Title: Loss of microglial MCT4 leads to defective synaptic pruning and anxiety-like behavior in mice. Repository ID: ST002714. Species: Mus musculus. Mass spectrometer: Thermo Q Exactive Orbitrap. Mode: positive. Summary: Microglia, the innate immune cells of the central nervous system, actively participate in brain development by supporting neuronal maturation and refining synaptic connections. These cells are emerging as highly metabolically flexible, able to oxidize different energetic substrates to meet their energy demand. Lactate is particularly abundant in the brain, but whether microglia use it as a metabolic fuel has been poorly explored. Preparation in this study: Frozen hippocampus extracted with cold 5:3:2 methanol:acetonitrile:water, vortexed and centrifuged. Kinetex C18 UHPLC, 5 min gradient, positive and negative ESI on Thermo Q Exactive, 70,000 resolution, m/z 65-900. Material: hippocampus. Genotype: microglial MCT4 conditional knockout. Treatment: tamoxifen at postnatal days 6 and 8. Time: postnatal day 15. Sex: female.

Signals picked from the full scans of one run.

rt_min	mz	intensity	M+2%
2.38	111.020	1.9e4	-
2.38	179.093	1.7e4	-
2.38	522.356	1.4e4	-
2.38	838.633	1.4e4	-
2.38	367.336	1.4e4	-
2.38	738.508	1.2e4	-
2.38	278.248	1.1e4	-
2.38	327.272	1.0e4	-
2.38	793.558	9.9e3	-
2.38	726.541	7.7e3	-
2.38	858.601	7.7e3	-
2.38	775.548	7.6e3	-
2.38	573.400	7.4e3	-
2.38	884.544	7.4e3	-
2.38	89.841	6.1e3	-
2.38	89.617	6.1e3	-
2.38	760.514	5.4e3	-
2.38	84.731	5.1e3	-
2.38	87.399	5.0e3	-
2.38	814.629	4.8e3	-
2.38	88.112	4.7e3	-
2.38	90.065	4.7e3	-
2.38	108.081	4.2e3	-
2.38	643.588	3.4e3	-
2.38	524.372	3.3e3	-
2.38	388.228	3.2e3	-
2.38	89.729	2.9e3	-
2.38	89.953	2.9e3	-
2.38	78.503	2.8e3	-
2.38	345.283	2.8e3	-
2.38	90.177	2.8e3	-
2.38	856.580	2.8e3	-
2.38	118.032	2.7e3	-
2.39	140.082	5.3e4	-
2.39	81.045	4.9e4	-
2.39	113.071	4.2e4	-
2.39	546.401	2.0e4	-
2.39	502.374	1.4e4	-
2.39	84.506	1.1e4	-
2.39	89.507	1.1e4	-
2.39	529.374	8.4e3	-
2.39	117.066	7.3e3	-
2.39	97.076	5.5e3	-
2.39	75.055	4.8e3	-
2.39	393.741	4.7e3	-
2.39	120.056	4.1e3	-
2.40	458.348	8.3e3	-
2.40	485.348	6.4e3	-
2.40	441.322	5.4e3	-
2.40	507.330	4.0e3	-
2.41	172.133	6.6e3	-
2.41	414.322	3.3e3	-
2.43	526.293	5.4e4	6
2.44	124.087	7.3e4	-
2.44	424.343	6.4e3	-
2.46	554.288	6.2e4	5
2.46	84.508	3.4e4	-
2.46	84.058	2.3e4	-
2.46	760.514	5.0e3	-
2.46	85.393	4.1e3	-
2.46	90.065	3.6e3	-
2.46	101.068	3.4e3	-
2.46	174.938	2.9e3	-
2.46	415.262	2.7e3	-
2.46	206.886	2.6e3	-
2.47	105.042	2.1e5	-
2.47	84.064	9.9e4	-
2.47	114.066	6.9e4	-
2.47	228.232	6.4e4	-
2.47	74.071	3.7e4	-
2.47	79.990	2.7e4	-
2.47	122.925	2.5e4	-
2.47	90.977	2.1e4	-
2.47	106.951	8.5e3	-
2.47	330.228	6.8e3	-
2.47	307.212	4.0e3	-
2.47	158.964	2.9e3	-
2.47	326.887	2.8e3	-
2.49	254.248	4.7e5	-
2.49	174.128	4.6e3	-
2.49	684.204	3.6e3	-
2.49	136.048	3.1e3	-
2.49	124.923	3.1e3	-
2.50	367.336	1.8e5	4
2.50	103.955	2.1e4	-
2.50	147.984	1.3e4	-
2.50	274.873	9.0e3	-
2.50	168.978	8.4e3	-
2.50	820.526	7.5e3	-
2.50	152.022	7.3e3	-
2.50	242.926	7.1e3	-
2.50	87.062	6.2e3	-
2.50	408.363	5.8e3	-
2.50	156.042	5.6e3	-
2.50	375.215	5.4e3	-
2.50	550.628	5.2e3	-
2.50	81.505	4.9e3	-
2.50	848.556	4.6e3	-
2.50	108.081	4.3e3	-
2.50	186.004	4.1e3	-
2.50	87.399	4.1e3	-
2.50	381.316	3.1e3	-
2.50	426.373	3.1e3	-
2.50	89.953	2.7e3	-
2.50	84.284	2.7e3	-
2.51	502.293	3.8e4	4
2.51	267.268	3.2e3	-
2.51	252.175	2.8e3	-
2.51	111.522	2.7e3	-
2.52	379.300	2.8e3	-
2.52	101.074	2.6e3	-
2.55	280.264	2.0e5	2
2.55	530.288	1.9e4	-
2.55	263.237	1.1e4	-
2.55	556.442	4.0e3	-
2.55	526.293	5.5e4	5
2.55	84.057	1.8e4	-
2.55	512.416	7.6e3	-
2.56	105.042	1.1e5	-
2.56	242.248	3.0e4	-
2.56	424.363	1.0e4	-
2.56	407.337	8.8e3	-
2.56	110.522	8.7e3	-
2.56	451.363	7.6e3	-
2.56	85.393	6.8e3	-
2.56	87.062	6.0e3	-
2.56	84.731	4.9e3	-
2.56	87.398	4.2e3	-
2.56	336.326	4.0e3	-
2.56	101.074	3.2e3	-
2.56	78.503	2.7e3	-
2.56	368.426	2.7e3	-
2.57	363.311	1.2e4	-
2.57	380.338	9.0e3	-
2.57	385.293	5.4e3	-
2.57	89.953	2.9e3	-
2.58	319.285	1.6e4	-
2.58	341.267	7.6e3	-
2.58	81.505	5.0e3	-
2.58	89.617	4.6e3	-
2.59	105.042	1.8e5	-
2.59	305.248	2.8e4	-
2.59	397.347	2.1e4	-
2.59	86.097	2.0e4	-
2.59	84.057	1.9e4	-
2.59	275.258	1.1e4	-
2.59	415.357	5.3e3	-
2.59	107.070	4.6e3	-
2.59	379.336	4.5e3	-
2.59	132.003	4.0e3	-
2.59	85.067	2.8e3	-
2.60	352.322	2.9e3	-
2.61	228.232	5.6e3	-
2.62	84.057	1.9e4	-
2.63	105.042	1.7e5	-
2.63	256.264	2.1e4	-
2.63	83.058	1.6e4	-
2.63	86.097	1.4e4	-
2.63	144.976	4.9e3	-
2.63	224.989	3.8e3	-
2.63	430.749	3.3e3	-
2.63	114.055	2.7e3	-
2.64	268.264	1.3e5	-
2.64	74.071	4.3e4	-
2.64	300.290	1.8e4	-
2.64	884.544	6.0e3	-
2.64	81.505	6.0e3	-
2.64	81.617	5.6e3	-
2.64	89.617	5.4e3	-
2.64	814.631	4.7e3	-
2.64	411.740	4.4e3	-
2.64	176.056	4.2e3	-
2.64	78.503	2.9e3	-
2.64	289.274	2.7e3	-
2.65	110.020	7.0e4	-
2.65	502.293	5.5e4	5
2.66	144.982	5.5e5	-
2.66	418.749	5.6e3	-
2.66	100.063	4.3e3	-
2.66	179.093	3.3e3	-
2.67	798.541	2.2e4	-
2.67	326.306	1.3e4	-
2.67	87.399	5.9e3	-
2.67	393.352	4.5e3	-
2.67	84.284	3.7e3	-
2.67	89.953	3.4e3	-
2.67	452.278	3.2e3	-
2.67	233.079	3.2e3	-
2.67	844.526	3.0e3	-
2.67	379.300	2.9e3	-
2.68	76.039	1.7e4	-
2.68	394.354	4.2e3	-
2.69	156.042	7.8e3	-
2.69	333.300	3.6e3	-
2.69	350.327	2.7e3	-
2.71	124.087	1.0e5	-
2.71	86.096	2.2e4	-
2.71	76.039	1.9e4	-
2.71	84.057	1.9e4	-
2.71	137.046	8.8e3	-
2.71	173.079	6.3e3	-
2.71	534.296	5.6e3	-
2.71	885.548	4.4e3	-
2.71	155.155	4.0e3	-
2.71	132.035	3.8e3	-
2.71	728.521	3.5e3	-
2.71	761.660	3.4e3	-
2.71	779.576	3.3e3	-
2.71	882.600	2.8e3	-
2.71	211.131	2.8e3	-
2.72	732.555	3.8e5	-
2.72	496.340	2.7e5	4
2.72	768.555	1.9e5	13
2.72	783.574	1.8e5	-
2.72	808.586	1.7e5	-
2.72	734.569	1.6e5	10
2.72	806.570	1.3e5	-
2.72	786.602	1.3e5	-
2.72	810.601	1.0e5	-
2.72	758.570	7.4e4	-
2.72	706.539	7.4e4	12
2.72	767.542	6.8e4	-
2.72	788.616	6.4e4	14
2.72	84.508	5.7e4	-
2.72	740.523	4.5e4	-
2.72	223.989	4.1e4	-
2.72	750.544	3.9e4	-
2.72	832.586	3.5e4	-
2.72	84.619	2.7e4	-
2.72	812.612	2.3e4	-
2.72	746.606	2.2e4	11
2.72	81.393	2.0e4	-
2.72	86.951	2.0e4	-
2.72	804.554	1.9e4	-
2.72	834.600	1.8e4	-
2.72	730.539	1.8e4	-
2.72	756.554	1.4e4	-
2.72	704.523	1.2e4	-
2.72	184.074	1.1e4	-
2.72	836.616	1.1e4	-
2.72	785.580	1.1e4	-
2.72	87.062	8.8e3	-
2.72	98.984	8.8e3	-
2.72	85.393	8.4e3	-
2.72	81.505	8.4e3	-
2.72	89.841	8.0e3	-
2.72	796.585	7.9e3	-
2.72	830.569	7.4e3	-
2.72	818.569	6.8e3	-
2.72	89.617	6.7e3	-
2.72	81.617	6.4e3	-
2.72	466.330	6.4e3	-
2.72	794.570	6.2e3	-
2.72	85.169	6.0e3	-
2.72	87.399	6.0e3	-
2.72	718.575	5.7e3	-
2.72	84.731	5.4e3	-
2.72	528.309	5.0e3	-
2.72	90.065	4.6e3	-
2.72	726.542	4.5e3	-
2.72	85.505	4.1e3	-
2.72	78.503	3.9e3	-
2.72	89.953	3.8e3	-
2.72	84.284	3.7e3	-
2.72	774.601	3.5e3	-
2.72	89.729	3.2e3	-
2.72	84.945	3.2e3	-
2.72	87.622	3.2e3	-
2.72	766.573	3.1e3	-
2.72	87.510	2.9e3	-
2.72	622.408	2.9e3	-
2.72	284.331	2.9e3	-
2.72	82.279	2.6e3	-
2.72	81.729	2.6e3	-
2.72	731.607	1.5e4	-
2.72	546.525	6.8e3	-
2.72	178.991	4.9e3	-
2.72	880.513	3.6e3	-
2.74	74.071	4.7e4	-
2.75	356.353	3.9e3	-
2.76	342.337	8.7e3	-
2.78	153.139	7.6e4	-
2.78	564.536	4.7e4	9
2.78	83.057	6.7e3	-
2.78	800.546	6.2e3	-
2.78	132.035	4.4e3	-
2.78	594.377	3.4e3	-
2.78	812.521	3.1e3	-
2.78	138.058	3.1e3	-
2.78	602.492	2.8e3	-
2.78	84.064	1.4e5	-
2.78	104.107	1.0e5	-
2.78	69.045	9.6e4	-
2.78	110.020	9.4e4	-
2.78	84.057	2.5e4	-
2.78	111.020	1.6e4	-
2.78	838.633	1.1e4	-
2.78	89.507	7.0e3	-
2.78	217.105	7.0e3	-
2.78	518.322	6.0e3	-
2.78	705.526	5.7e3	-
2.78	837.620	5.1e3	-
2.78	89.953	3.9e3	-
2.78	736.491	3.6e3	-
2.78	719.578	3.3e3	-
2.78	89.729	2.8e3	-
2.79	830.569	9.7e3	-
2.79	84.945	6.4e3	-
2.79	728.522	3.4e3	-
2.79	860.615	3.1e3	-
2.80	782.570	4.3e5	-
2.80	256.264	3.1e5	-
2.80	766.539	1.4e5	-
2.80	764.523	1.4e5	-
2.80	809.589	1.0e5	-
2.80	790.539	9.2e4	-
2.80	114.066	8.7e4	-
2.80	784.577	5.9e4	-
2.80	84.508	5.7e4	-
2.80	776.559	4.5e4	-
2.80	798.542	2.9e4	-
2.80	103.955	2.7e4	-
2.80	840.554	2.3e4	18
2.80	741.527	2.3e4	11
2.80	754.538	2.1e4	-
2.80	297.290	1.9e4	-
2.80	833.589	1.9e4	-
2.80	770.511	1.4e4	-
2.80	210.128	1.2e4	-
2.80	87.062	1.1e4	-
2.80	731.542	9.3e3	-
2.80	757.558	8.4e3	-
2.80	81.617	6.8e3	-
2.80	678.507	6.7e3	-
2.80	242.926	6.4e3	-
2.80	359.241	6.4e3	-
2.80	718.538	5.8e3	-
2.80	270.279	5.8e3	-
2.80	84.731	5.7e3	-
2.80	856.584	5.3e3	-
2.80	90.065	5.2e3	-
2.80	354.319	5.1e3	-
2.80	87.836	4.6e3	-
2.80	83.066	4.6e3	-
2.80	797.589	4.5e3	-
2.80	814.629	4.4e3	-
2.80	84.284	4.2e3	-
2.80	85.505	4.2e3	-
2.80	848.554	3.7e3	-
2.80	586.517	3.6e3	-
2.80	78.503	3.5e3	-
2.80	819.573	3.4e3	-
2.80	737.579	3.2e3	-
2.80	85.281	3.2e3	-
2.80	822.528	3.2e3	-
2.80	85.057	2.9e3	-
2.80	151.123	2.7e3	-
2.80	87.947	2.6e3	-
2.81	84.066	4.0e3	-
2.81	81.988	3.4e3	-
2.81	547.528	2.9e3	-
2.81	101.067	2.6e3	-
2.83	265.253	6.3e4	-
2.83	247.242	1.9e4	-
2.83	70.568	1.1e4	-
2.83	226.217	5.9e3	-
2.83	198.186	4.4e3	-
2.84	84.057	2.3e4	-
2.85	101.071	5.4e5	-
2.85	105.042	3.6e5	-
2.85	124.087	1.3e5	-
2.85	69.045	1.0e5	-
2.85	110.020	7.7e4	-
2.85	111.519	2.0e4	-
2.85	267.268	6.1e3	-
2.85	88.112	6.0e3	-
2.85	85.505	3.0e3	-
2.86	610.185	3.3e4	45
2.86	777.563	2.1e4	-
2.86	799.545	1.3e4	-
2.86	558.320	1.1e4	-
2.86	81.505	7.9e3	-
2.86	89.617	7.8e3	-
2.86	98.984	6.7e3	-
2.86	85.393	6.4e3	-
2.86	631.114	6.1e3	46
2.86	84.731	5.2e3	-
2.86	144.988	4.9e3	-
2.86	90.065	4.2e3	-
2.86	395.367	4.0e3	-
2.86	666.604	3.6e3	-
2.86	125.000	3.4e3	-
2.86	89.729	3.3e3	-
2.86	84.284	3.3e3	-
2.86	78.503	3.2e3	-
2.86	478.293	3.1e3	-
2.86	81.729	3.0e3	-
2.86	85.281	3.0e3	-
2.87	104.107	1.4e5	-
2.87	79.990	3.8e4	-
